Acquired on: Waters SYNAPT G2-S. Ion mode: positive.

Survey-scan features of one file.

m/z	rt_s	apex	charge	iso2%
271.129	83	8.0e2	-	-
174.092	84	5.3e3	-	-
310.176	84	3.9e3	-	-
167.070	84	3.3e3	-	-
382.113	84	2.5e3	-	-
125.071	84	2.0e3	-	-
177.066	84	1.9e3	-	-
247.075	84	1.6e3	-	-
148.076	84	1.3e3	-	-
300.120	84	1.2e3	-	-
240.134	84	1.0e3	-	-
268.165	85	7.9e3	-	-
196.097	85	6.9e3	-	-
243.044	85	6.7e3	-	-
136.040	85	6.2e3	-	-
307.060	85	5.4e3	-	-
230.103	85	5.2e3	-	-
170.081	85	4.0e3	-	-
198.124	85	3.9e3	-	-
272.112	85	3.7e3	-	-
301.085	85	3.5e3	-	-
342.118	85	3.2e3	-	-
124.076	85	2.9e3	-	-
228.134	85	2.8e3	-	-
182.117	85	2.1e3	-	-
400.124	85	2.1e3	-	-
179.082	85	1.7e3	-	-
190.052	85	1.6e3	-	-
214.017	85	1.6e3	-	-
287.123	85	1.1e3	-	-
150.058	86	7.8e3	-	-
194.067	86	7.7e3	-	-
213.087	86	6.3e3	-	-
118.087	86	6.1e3	-	-
598.283	86	5.1e3	-	-
553.262	86	4.8e3	-	-
247.107	86	4.4e3	-	-
179.050	86	3.6e3	-	-
257.113	86	3.2e3	-	-
336.120	86	2.8e3	-	-
193.098	86	2.6e3	-	-
298.175	86	2.2e3	-	-
182.045	86	1.5e3	-	-
141.055	86	1.2e3	-	-
250.164	86	9.6e2	-	-
180.102	87	6.4e3	-	-
296.161	87	5.7e3	-	-
328.186	87	4.5e3	-	-
215.139	87	3.4e3	-	-
139.039	87	3.1e3	-	-
111.044	87	3.0e3	-	-
294.181	87	2.9e3	-	-
245.097	87	2.9e3	-	-
122.060	87	2.7e3	-	-
390.131	87	1.5e3	-	-
286.128	87	1.1e3	-	-
292.118	88	7.3e3	-	-
190.087	88	7.3e3	-	-
328.139	88	6.1e3	-	-
204.069	88	5.4e3	-	-
367.121	88	4.8e3	-	-
244.062	88	4.7e3	-	-
221.128	88	4.3e3	-	-
178.087	88	3.8e3	-	-
322.176	88	3.8e3	-	-
264.123	88	3.5e3	-	-
312.156	88	3.4e3	-	-
408.186	88	2.9e3	-	-
149.060	88	2.9e3	-	-
222.079	88	2.5e3	-	-
114.067	88	2.5e3	-	-
200.092	88	2.4e3	-	-
214.107	88	2.2e3	-	-
333.149	88	1.7e3	-	-
132.080	88	1.2e3	-	-
233.092	88	1.2e3	-	-
194.118	89	7.5e3	-	-
323.161	89	7.3e3	-	-
164.071	89	5.3e3	-	-
249.085	89	4.5e3	-	-
384.188	89	3.3e3	-	-
180.067	89	2.8e3	-	-
328.152	89	1.7e3	-	-
282.096	89	1.4e3	-	-
175.087	89	1.3e3	-	-
309.143	90	8.2e3	-	-
165.055	90	8.0e3	-	-
310.140	90	7.0e3	-	-
183.065	90	6.5e3	-	-
112.076	90	6.4e3	-	-
126.055	90	5.6e3	-	-
142.086	90	5.0e3	-	-
124.076	90	4.8e3	-	-
199.144	90	4.6e3	-	-
360.129	90	4.2e3	-	-
256.118	90	4.1e3	-	-
159.030	90	4.1e3	-	-
257.150	90	4.0e3	-	-
138.092	90	3.3e3	-	-
338.171	90	2.5e3	-	-
319.128	90	2.4e3	-	-
230.048	90	2.3e3	-	-
353.136	90	1.8e3	-	-
231.083	90	1.6e3	-	-
179.118	90	1.5e3	-	-
404.152	90	1.5e3	-	-
282.152	90	1.5e3	-	-
359.094	90	1.5e3	-	-
268.118	91	7.5e3	-	-
183.077	91	6.7e3	-	-
313.140	91	5.9e3	-	-
326.171	91	4.5e3	-	-
315.137	91	4.4e3	-	-
340.186	91	4.4e3	-	-
272.124	91	4.2e3	-	-
301.139	91	3.7e3	-	-
262.107	91	3.3e3	-	-
339.069	91	2.9e3	-	-
137.071	91	2.6e3	-	-
224.092	91	2.4e3	-	-
232.118	91	1.6e3	-	-
303.104	91	1.5e3	-	-
336.155	92	7.9e3	-	-
251.139	92	7.5e3	-	-
170.081	92	6.8e3	-	-
154.086	92	6.5e3	-	-
184.109	92	6.1e3	-	-
295.127	92	5.2e3	-	-
383.096	92	4.5e3	-	-
282.181	92	4.3e3	-	-
216.087	92	4.2e3	-	-
207.113	92	2.7e3	-	-
165.102	92	2.6e3	-	-
321.075	92	2.4e3	-	-
153.055	92	2.1e3	-	-
222.076	92	1.8e3	-	-
139.087	92	1.7e3	-	-
181.050	92	1.6e3	-	-
216.123	92	1.3e3	-	-
293.150	92	1.2e3	-	-
246.077	92	9.8e2	-	-
230.080	92	7.9e2	-	-
151.087	93	7.7e3	-	-
364.139	93	4.8e3	-	-
148.112	93	3.5e3	-	-
331.149	93	2.9e3	-	-
214.119	93	2.4e3	-	-
300.155	93	2.2e3	-	-
268.081	93	2.2e3	-	-
169.050	93	2.1e3	-	-
292.085	93	1.8e3	-	-
255.085	93	1.5e3	-	-
250.072	93	1.2e3	-	-
218.093	93	1.2e3	-	-
152.107	94	5.4e3	-	-
315.155	94	5.4e3	-	-
154.098	94	4.9e3	-	-
292.165	94	4.7e3	-	-
238.107	94	3.6e3	-	-
174.091	94	3.2e3	-	-
179.082	94	3.0e3	-	-
193.050	94	2.9e3	-	-
176.107	94	2.4e3	-	-
266.102	94	2.0e3	-	-
218.046	94	1.5e3	-	-
234.078	94	1.5e3	-	-
316.154	94	1.2e3	-	-
321.144	94	1.1e3	-	-
245.150	95	6.9e3	-	-
195.113	95	5.4e3	-	-
229.118	95	4.6e3	-	-
176.071	95	4.3e3	-	-
224.128	95	3.3e3	-	-
295.093	95	3.1e3	-	-
302.160	95	3.1e3	-	-
349.140	95	2.8e3	-	-
296.196	95	2.5e3	-	-
367.151	95	2.2e3	-	-
222.113	95	1.9e3	-	-
196.061	95	1.8e3	-	-
173.082	95	1.7e3	-	-
151.076	95	1.7e3	-	-
351.156	95	1.5e3	-	-
243.080	95	1.3e3	-	-
377.173	95	1.2e3	-	-
252.124	95	8.3e2	-	-
306.145	96	5.5e3	-	-
174.058	96	5.3e3	-	-
241.070	96	4.5e3	-	-
277.155	96	4.1e3	-	-
177.055	96	3.5e3	-	-
165.093	96	3.5e3	-	-
268.129	96	3.1e3	-	-
251.103	96	3.0e3	-	-
171.113	96	2.9e3	-	-
186.113	96	2.8e3	-	-
244.130	96	2.5e3	-	-
269.111	96	2.5e3	-	-
195.065	96	2.4e3	-	-
339.156	96	1.6e3	-	-
